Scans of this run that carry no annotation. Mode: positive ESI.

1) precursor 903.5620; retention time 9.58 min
# 25-100%
503.2453, 521.2561, 537.2507, 538.2577, 547.2344, 565.2455, 566.2487
# 5-25%
465.2288, 493.2668, 504.2494, 539.2620, 548.2396, 581.2783, 607.2556

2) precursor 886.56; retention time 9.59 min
# 25-100%
503.2443, 515.2446, 531.2395, 549.2499, 559.2342, 591.2604
# 5-25%
459.2171, 475.2103, 485.2339, 521.2597, 541.2238, 547.2339, 548.2406, 609.2708

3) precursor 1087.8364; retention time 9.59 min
# 25-100%
365.2662, 745.5589, 1087.8348
# 5-25%
95.0860, 405.2972, 746.5622
# 0-5%
81.0704, 366.2697

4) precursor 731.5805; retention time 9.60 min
# 25-100%
731.5794
# 5-25%
365.2655
# 0-5%
59.0612, 95.0863, 105.0702, 230.0714, 340.6643, 421.2926, 480.8538, 596.9683

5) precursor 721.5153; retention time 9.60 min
# 25-100%
685.5378, 686.5389
# 5-25%
347.2530

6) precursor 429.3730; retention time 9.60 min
# 25-100%
165.0909
# 5-25%
57.0706, 71.0861, 85.1016, 95.0859, 149.0960, 163.1116, 164.0832, 177.0909, 191.1065, 205.1222
# 0-5%
81.0704, 166.0943, 175.1115

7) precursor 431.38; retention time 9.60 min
# 25-100%
164.0832, 165.0909, 166.0943
# 5-25%
57.0706, 71.0861, 163.1115, 177.0908, 205.1223, 206.1256
# 0-5%
149.0961, 191.1066, 431.3833

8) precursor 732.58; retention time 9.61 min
# 25-100%
732.5823
# 5-25%
365.2653
# 0-5%
53.9141, 95.0859, 119.8367, 366.2711, 383.0519, 413.1903, 421.2939, 422.3025, 583.2707

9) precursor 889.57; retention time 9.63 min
# 25-100%
504.2486, 516.2479, 531.2396, 532.2429, 533.2459, 559.2342, 560.2376, 592.2639
# 5-25%
486.2393, 503.2428, 515.2437, 549.2487, 550.2534, 561.2398

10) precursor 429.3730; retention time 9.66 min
# 25-100%
165.0913
# 5-25%
57.0707, 71.0863, 85.1018, 95.0861, 149.0964, 163.1120, 164.0835, 166.0946, 175.1120, 177.0913, 191.1070, 205.1228, 219.1381

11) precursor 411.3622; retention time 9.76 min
# 25-100%
69.0705, 81.0703, 83.0859, 97.0651, 109.0650, 411.3618
# 5-25%
55.0549, 57.0706, 71.0861, 95.0859, 97.1014, 107.0859, 109.1013, 135.1167

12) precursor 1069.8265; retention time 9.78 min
# 25-100%
365.2662, 727.5482, 745.5587, 1069.8265
# 5-25%
81.0691, 95.0845, 347.2556, 405.2986, 728.5513, 746.5620
# 0-5%
99.0794, 109.0999, 366.2691

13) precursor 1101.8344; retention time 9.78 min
# 25-100%
365.2660, 727.5476, 745.5582, 759.5739, 939.6893, 940.6925, 1101.8486
# 5-25%
81.0690, 95.0844, 379.2820, 728.5500, 746.5610, 760.5776, 799.5693

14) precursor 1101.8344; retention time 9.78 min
# 25-100%
365.2662, 727.5478, 728.5511, 745.5582, 759.5743, 760.5776, 939.6893, 940.6924
# 5-25%
81.0682, 95.0835, 379.2820, 746.5624, 941.6954, 1101.8479

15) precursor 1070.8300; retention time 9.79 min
# 25-100%
365.2661, 727.5480, 728.5516, 745.5585, 746.5621, 1070.8291
# 5-25%
81.0691, 95.0845, 99.0793, 109.0998, 347.2557, 366.2694, 405.2972, 729.5560

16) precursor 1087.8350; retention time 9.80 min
# 25-100%
365.2662, 745.5585, 746.5612, 1087.8335
# 5-25%
81.0691, 95.0844, 405.2968, 615.4254, 728.5530, 957.7012
# 0-5%
366.2697

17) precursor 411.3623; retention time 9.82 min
# 25-100%
81.0703, 83.0860, 411.3622
# 5-25%
57.0705, 69.0704, 71.0859, 93.0702, 95.0858, 97.0648, 107.0493, 121.1012, 135.1169, 157.1013
# 0-5%
55.0549

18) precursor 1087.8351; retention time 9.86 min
# 25-100%
365.2659, 745.5584, 1087.8329
# 5-25%
81.0692, 95.0846, 405.2969, 744.5483, 746.5623
# 0-5%
366.2702

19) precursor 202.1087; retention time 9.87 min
# 25-100%
161.0821
# 5-25%
120.0558, 162.0867, 179.0928, 202.1084
# 0-5%
79.0294, 93.0452

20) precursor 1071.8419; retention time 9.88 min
# 25-100%
365.2659, 729.5628, 745.5584, 1071.8384
# 5-25%
81.0617, 81.0687, 83.0844, 95.0842, 109.0995, 366.2696, 405.2974, 728.5516, 730.5674, 746.5603

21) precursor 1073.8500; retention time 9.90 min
# 25-100%
365.2662, 366.2695, 729.5637, 730.5673, 731.5706, 745.5584, 746.5620, 747.5651, 1073.8478
# 5-25%
81.0689, 95.0844, 109.0997, 367.2726, 405.2977

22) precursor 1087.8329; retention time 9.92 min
# 25-100%
365.2663, 745.5587, 746.5618, 1087.8330
# 5-25%
81.0690, 95.0844, 405.2971, 728.5509, 744.5482
# 0-5%
366.2685, 615.4604

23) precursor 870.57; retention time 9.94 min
# 25-100%
533.2552, 592.2684, 593.2763
# 5-25%
459.2178, 460.2243, 519.2393, 531.2401, 532.2459
# 0-5%
492.2534

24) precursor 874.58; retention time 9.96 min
# 25-100%
533.2542, 534.2579, 535.2610, 593.2733, 594.2779, 595.2817
# 5-25%
459.2178, 460.2214, 461.2259, 462.2335, 520.2421, 536.2641, 592.2668, 596.2843

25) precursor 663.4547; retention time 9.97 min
# 25-100%
383.1413, 439.2040, 495.2667
# 5-25%
57.0707, 327.0780, 440.2077, 496.2701
# 0-5%
384.1438

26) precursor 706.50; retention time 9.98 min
# 25-100%
439.2026, 495.2651
# 5-25%
383.1403, 440.2064, 496.2687, 551.3274
# 0-5%
57.0705

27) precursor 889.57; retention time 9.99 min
# 25-100%
476.2147, 503.2443, 504.2486, 522.2626, 531.2396, 532.2426, 549.2488, 550.2536, 551.2584, 559.2343, 560.2375, 592.2635, 609.2698, 610.2741

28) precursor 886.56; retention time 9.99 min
# 25-100%
475.2115, 503.2455, 515.2457, 521.2605, 531.2396, 547.2344, 548.2410, 549.2501, 559.2344, 591.2604, 608.2631, 609.2708
# 5-25%
485.2338, 550.2568

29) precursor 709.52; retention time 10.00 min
# 25-100%
439.2037, 495.2661, 496.2696
# 5-25%
57.0706, 383.1406, 440.2070, 497.2739, 551.3289, 552.3336
# 0-5%
384.1428

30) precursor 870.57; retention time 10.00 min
# 25-100%
533.2556, 592.2689, 593.2767
# 5-25%
459.2183, 460.2250, 519.2394, 531.2404
# 0-5%
532.2466

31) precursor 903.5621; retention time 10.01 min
# 25-100%
459.2192, 460.2267, 519.2416, 520.2473, 531.2405, 533.2575, 537.2547, 547.2345, 565.2443, 591.2609, 592.2696, 593.2520, 597.2699, 625.2636

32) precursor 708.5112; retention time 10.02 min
# 25-100%
439.2037, 495.2661, 496.2704
# 5-25%
57.0707, 383.1421, 440.2075, 551.3292

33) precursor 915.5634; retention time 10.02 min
# 25-100%
531.2399, 549.2504, 577.2450, 591.2605, 608.2626, 609.2706, 637.2653
# 5-25%
475.2122, 532.2432, 535.2333, 550.2535, 578.2485, 592.2664, 610.2736

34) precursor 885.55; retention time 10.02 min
# 25-100%
503.2480, 547.2347, 549.2508, 607.2554, 608.2639
# 5-25%
475.2095, 501.2307, 519.2441, 531.2414, 535.2314, 546.2277, 548.2401, 575.2291, 579.2639

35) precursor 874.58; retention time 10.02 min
# 25-100%
533.2546, 534.2579, 535.2610, 593.2731, 594.2778, 595.2816, 596.2843
# 5-25%
459.2177, 460.2212, 461.2260, 462.2333, 521.2474, 536.2640, 592.2672

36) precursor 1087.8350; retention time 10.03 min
# 25-100%
365.2660, 745.5585, 746.5626, 1087.8323
# 5-25%
95.0845, 366.2695, 405.2972, 727.5482, 728.5504
# 0-5%
81.0691, 615.4606, 729.5585

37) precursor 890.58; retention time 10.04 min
# 25-100%
504.2479, 505.2518, 522.2613, 532.2422, 533.2460, 549.2483, 550.2527, 551.2565, 560.2366, 561.2401, 592.2632, 593.2665, 610.2729, 611.2770

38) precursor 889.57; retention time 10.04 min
# 25-100%
476.2142, 503.2443, 504.2480, 522.2620, 531.2393, 532.2423, 533.2459, 549.2481, 550.2529, 551.2576, 560.2369, 592.2636, 609.2695, 610.2737

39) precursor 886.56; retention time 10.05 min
# 25-100%
475.2119, 503.2457, 515.2458, 521.2603, 531.2401, 547.2346, 548.2411, 549.2505, 559.2347, 591.2611, 608.2629, 609.2712
# 5-25%
485.2343, 550.2576

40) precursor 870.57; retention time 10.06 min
# 25-100%
533.2557, 592.2689, 593.2768
# 5-25%
459.2183, 460.2252, 519.2397, 531.2404
# 0-5%
492.2526, 532.2464

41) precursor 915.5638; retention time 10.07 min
# 25-100%
531.2395, 549.2496, 577.2444, 591.2598, 608.2626, 609.2700, 637.2652
# 5-25%
475.2094, 532.2445, 535.2324, 548.2402, 550.2530, 578.2466, 610.2743

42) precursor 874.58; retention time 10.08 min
# 25-100%
533.2547, 534.2580, 535.2612, 593.2735, 594.2780, 595.2819, 596.2845
# 5-25%
460.2218, 461.2265, 462.2325, 520.2417, 536.2640
# 0-5%
459.2187, 592.2687

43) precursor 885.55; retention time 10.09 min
# 25-100%
503.2484, 547.2341, 548.2392, 549.2502, 607.2551, 608.2629
# 5-25%
475.2095, 501.2318, 519.2449, 531.2410, 535.2307, 546.2277, 575.2296, 579.2634

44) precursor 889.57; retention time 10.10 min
# 25-100%
503.2429, 504.2477, 516.2465, 522.2621, 531.2383, 532.2416, 549.2473, 550.2523, 551.2572, 560.2361, 592.2628, 609.2686, 610.2725, 611.2746

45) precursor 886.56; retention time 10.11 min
# 25-100%
475.2109, 503.2455, 515.2457, 521.2603, 531.2397, 547.2344, 548.2404, 549.2502, 559.2344, 591.2606, 608.2622, 609.2709
# 5-25%
535.2325, 550.2571

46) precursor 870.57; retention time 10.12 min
# 25-100%
533.2547, 592.2678, 593.2756
# 5-25%
459.2175, 460.2241, 519.2383, 531.2393
# 0-5%
492.2518, 532.2449

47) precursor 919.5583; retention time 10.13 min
# 25-100%
475.2109, 535.2339, 547.2342, 549.2501, 581.2411, 607.2542, 608.2615
# 5-25%
476.2160, 519.2347, 548.2438, 575.2300, 579.2499, 593.2388, 609.2690

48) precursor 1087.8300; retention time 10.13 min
# 25-100%
365.2670, 727.5497, 728.5526, 745.5596, 1087.8322
# 5-25%
81.0693, 95.0847, 347.2560, 709.5385, 729.5557, 743.5457, 744.5476, 746.5635, 1051.8179

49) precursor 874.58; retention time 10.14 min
# 25-100%
533.2554, 534.2586, 535.2617, 593.2736, 594.2784, 595.2822
# 5-25%
459.2188, 460.2220, 461.2268, 462.2333, 521.2455, 536.2648, 592.2668, 596.2854

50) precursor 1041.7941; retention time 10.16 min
# 25-100%
699.5170, 1041.7942
# 5-25%
365.2662, 643.4901, 661.5012, 700.5201
# 0-5%
379.2458, 644.4915, 671.5223, 727.5481, 911.6943

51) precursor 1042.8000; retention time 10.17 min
# 25-100%
699.5172, 700.5204, 1042.7975
# 5-25%
365.2664, 643.4909, 644.4936, 661.5018, 727.5479, 728.5524
# 0-5%
662.5046, 671.5211, 701.5272, 911.6919, 912.6980

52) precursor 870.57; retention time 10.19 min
# 25-100%
533.2548, 592.2679, 593.2758
# 5-25%
459.2176, 460.2234, 492.2520, 519.2383, 531.2396, 532.2450

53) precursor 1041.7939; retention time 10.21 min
# 25-100%
699.5163, 727.5474, 1041.7937
# 5-25%
365.2659, 643.4902, 671.5213, 700.5201, 728.5507
# 0-5%
95.0843, 337.2350, 661.5015, 689.5325, 829.6169, 911.6932

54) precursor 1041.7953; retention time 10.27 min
# 25-100%
699.5173, 1041.7947
# 5-25%
365.2664, 643.4905, 661.5015, 700.5207, 727.5483
# 0-5%
671.5224, 911.6945

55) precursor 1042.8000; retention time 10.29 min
# 25-100%
699.5167, 700.5202, 1042.7970
# 5-25%
365.2659, 643.4901, 644.4930, 661.5013, 701.5252
# 0-5%
81.0692, 366.2699, 662.5032, 671.5201, 727.5489, 912.6913

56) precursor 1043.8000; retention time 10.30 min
# 25-100%
699.5170, 700.5204, 701.5244, 1043.8008
# 5-25%
365.2661, 366.2702, 643.4912, 644.4943, 662.5035, 728.5507
# 0-5%
645.4978, 672.5263, 702.5303, 912.6985

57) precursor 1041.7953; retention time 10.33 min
# 25-100%
699.5173, 1041.7949
# 5-25%
365.2667, 643.4902, 661.5017, 700.5210, 727.5483
# 0-5%
671.5220, 728.5529, 911.6941

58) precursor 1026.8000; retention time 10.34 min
# 25-100%
365.2656, 745.5576, 746.5609, 1026.8004
# 5-25%
366.2692, 421.2917, 683.5196, 684.5242, 747.5635
# 0-5%
347.2560

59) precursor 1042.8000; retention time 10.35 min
# 25-100%
699.5171, 700.5206, 1042.7972
# 5-25%
365.2661, 643.4907, 644.4934, 661.5014, 671.5214, 701.5258, 727.5481, 728.5517
# 0-5%
662.5047, 672.5247, 912.6981

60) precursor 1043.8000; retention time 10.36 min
# 25-100%
700.5203, 728.5514, 1043.8008
# 5-25%
365.2663, 644.4943, 662.5051, 672.5252, 699.5170, 701.5241, 727.5480, 729.5549
# 0-5%
366.2694, 643.4907, 912.6984

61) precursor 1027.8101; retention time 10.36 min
# 25-100%
745.5584, 746.5619, 747.5647, 1027.8047
# 5-25%
365.2663, 366.2693, 684.5250
# 0-5%
421.2924, 748.5683

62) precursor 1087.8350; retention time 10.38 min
# 25-100%
365.2658, 727.5472, 745.5579, 746.5607, 1087.8336
# 5-25%
81.0690, 95.0844, 347.2550, 366.2698, 405.2969, 709.5378, 728.5507, 1051.8156
# 0-5%
109.0996

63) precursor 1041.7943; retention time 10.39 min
# 25-100%
699.5171, 727.5479, 1041.7942
# 5-25%
365.2661, 643.4910, 671.5223, 700.5198, 728.5509
# 0-5%
95.0845, 337.2348, 477.3549, 661.5026, 689.5319, 911.6942

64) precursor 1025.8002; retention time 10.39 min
# 25-100%
745.5587, 1025.7990
# 5-25%
347.2554, 365.2663, 421.2927, 627.4961, 683.5212, 746.5618
# 0-5%
403.2816

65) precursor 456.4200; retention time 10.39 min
# 25-100%
456.4201
# 5-25%
60.0450, 81.0704, 93.0703
# 0-5%
57.0704, 69.0705, 70.0657, 71.0861, 95.0858, 107.0857, 109.1015, 147.1169, 149.1328, 161.1326

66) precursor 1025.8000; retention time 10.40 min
# 25-100%
365.2663, 745.5589, 746.5624, 1025.7988
# 5-25%
347.2556, 366.2695, 403.2832, 421.2929, 422.2964, 627.4968, 628.4993, 683.5221, 684.5257, 747.5652

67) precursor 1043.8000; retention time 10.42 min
# 25-100%
700.5207, 728.5518, 1043.8014
# 5-25%
95.0845, 365.2663, 381.2610, 644.4946, 672.5258, 685.5388, 699.5170, 701.5257, 727.5481, 729.5554, 761.5522

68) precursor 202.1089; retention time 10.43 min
# 25-100%
161.0820
# 5-25%
79.0295, 93.0449, 120.0557, 134.0713, 162.0872, 179.0928, 202.1083
# 0-5%
95.0608

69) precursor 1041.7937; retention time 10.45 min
# 25-100%
699.5169, 727.5480, 1041.7942
# 5-25%
365.2658, 671.5220, 700.5197, 728.5512
# 0-5%
337.2353, 381.2607, 643.4905, 661.5016, 689.5339, 761.5510, 911.6942

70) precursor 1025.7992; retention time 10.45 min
# 25-100%
365.2661, 421.2921, 627.4962, 683.5219, 745.5587, 746.5616, 1025.7999
# 5-25%
81.0689, 347.2556, 366.2697, 403.2819, 628.4999, 684.5239, 689.5362

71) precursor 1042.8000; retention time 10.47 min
# 25-100%
699.5168, 727.5479, 728.5508, 1042.7969
# 5-25%
337.2344, 365.2664, 381.2609, 643.4902, 671.5214, 672.5246, 700.5202
# 0-5%
689.5317, 701.5291, 761.5540

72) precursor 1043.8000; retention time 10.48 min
# 25-100%
700.5201, 728.5516, 1043.8013
# 5-25%
95.0848, 365.2661, 381.2611, 644.4930, 672.5248, 685.5378, 699.5172, 701.5264, 727.5479, 729.5547, 761.5534

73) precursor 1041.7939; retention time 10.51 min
# 25-100%
699.5165, 727.5476, 1041.7936
# 5-25%
365.2665, 643.4899, 671.5206, 700.5207, 728.5509
# 0-5%
95.0843, 337.2345, 381.2610, 661.5013, 689.5340, 911.6935

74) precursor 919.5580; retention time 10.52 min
# 25-100%
475.2109, 477.2702, 491.2438, 492.2485, 503.2449, 518.2304, 519.2815, 531.2387, 535.2639, 563.2648
# 5-25%
504.2531, 505.2609, 506.2697, 549.2472

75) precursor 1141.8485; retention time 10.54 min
# 25-100%
727.5488, 1051.8158, 1052.8192
# 5-25%
95.0860, 347.2559, 365.2665, 671.5223, 689.5326, 709.5391, 728.5524, 1141.8495
# 0-5%
81.0704, 799.5734

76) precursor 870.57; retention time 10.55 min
# 25-100%
533.2552, 592.2684, 593.2762
# 5-25%
459.2177, 460.2246, 519.2391, 531.2402
# 0-5%
492.2527, 532.2465

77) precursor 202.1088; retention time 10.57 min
# 25-100%
161.0821
# 5-25%
93.0452, 120.0557, 162.0869, 179.0919, 202.1087
# 0-5%
79.0296, 114.9565, 134.0714

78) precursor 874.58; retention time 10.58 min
# 25-100%
533.2546, 534.2581, 535.2612, 593.2729, 594.2773, 595.2816
# 5-25%
459.2183, 460.2218, 461.2258, 462.2315, 521.2453, 536.2639, 592.2678, 596.2848

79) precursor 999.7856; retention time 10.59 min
# 25-100%
365.2670, 717.5275, 999.7847
# 5-25%
81.0706, 95.0862, 319.2242, 337.2347, 421.2939, 601.4773, 657.5088, 661.5023, 683.5272, 718.5320, 719.5459

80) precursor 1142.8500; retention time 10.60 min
# 25-100%
727.5487, 728.5521, 1051.8159, 1052.8190
# 5-25%
347.2569, 365.2661, 671.5226, 672.5281, 689.5333, 709.5406, 710.5408, 729.5547, 1053.8228, 1142.8529

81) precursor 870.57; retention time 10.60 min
# 25-100%
533.2556, 592.2687, 593.2766
# 5-25%
459.2181, 460.2248, 519.2395, 531.2403
# 0-5%
492.2530, 532.2463

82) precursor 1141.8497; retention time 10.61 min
# 25-100%
727.5493, 1051.8164, 1052.8188
# 5-25%
365.2664, 671.5228, 689.5327, 709.5390, 728.5527, 1141.8500
# 0-5%
347.2562

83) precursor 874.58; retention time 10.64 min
# 25-100%
533.2554, 534.2586, 535.2620, 593.2733, 594.2781, 595.2822
# 5-25%
459.2184, 460.2220, 461.2266, 462.2328, 521.2450, 536.2651, 592.2686, 596.2850

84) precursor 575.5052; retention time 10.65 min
# 25-100%
57.0706, 67.0549, 69.0705, 71.0861, 81.0704, 83.0860, 85.1016, 95.0859, 109.1015
# 5-25%
55.0550, 79.0548, 93.0703, 97.1015, 123.1172

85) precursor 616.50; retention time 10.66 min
# 25-100%
53.9688, 81.0701, 109.1011, 119.0864, 230.1562, 255.0808, 483.7633, 540.2416

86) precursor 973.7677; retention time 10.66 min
# 25-100%
717.5261, 718.5294, 973.7661
# 5-25%
337.2343, 365.2654, 421.2917, 575.4632, 631.4900
# 0-5%
319.2246, 587.4292

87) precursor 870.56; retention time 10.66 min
# 25-100%
533.2543, 592.2673, 593.2752
# 5-25%
459.2172, 460.2238, 519.2380, 531.2390
# 0-5%
492.2515, 532.2451

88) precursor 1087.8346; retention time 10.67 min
# 25-100%
365.2658, 745.5581, 1087.8313
# 5-25%
81.0689, 95.0843, 366.2685, 381.2603, 405.2967, 727.5461, 728.5513, 729.5569, 746.5609
# 0-5%
615.4595

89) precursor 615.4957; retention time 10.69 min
# 25-100%
65.9207, 89.0597, 248.2121, 436.0641, 539.2440
# 5-25%
201.2294

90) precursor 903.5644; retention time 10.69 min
# 25-100%
459.2179, 460.2260, 461.2312, 492.2533, 505.2220, 519.2400, 520.2450
# 5-25%
473.2356, 493.2566, 533.2549, 547.2745, 593.2779, 635.2875, 825.5322

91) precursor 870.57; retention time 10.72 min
# 25-100%
533.2550, 592.2682, 593.2759
# 5-25%
459.2177, 460.2243, 519.2386, 531.2392, 532.2457

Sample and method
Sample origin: Euphorbiaceae
Instrument: Q-Exactive Plus
Preparation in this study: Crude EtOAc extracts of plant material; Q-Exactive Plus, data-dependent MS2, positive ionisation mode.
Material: plant crude extract
Method: Q-Exactive Plus, ddMS2, positive mode
Setting: New Caledonia
Extract: ethyl acetate
Dataset: New Caledonian Euphorbiaceae part1
Tags: euphorbiaceae, new-caledonia
Accession: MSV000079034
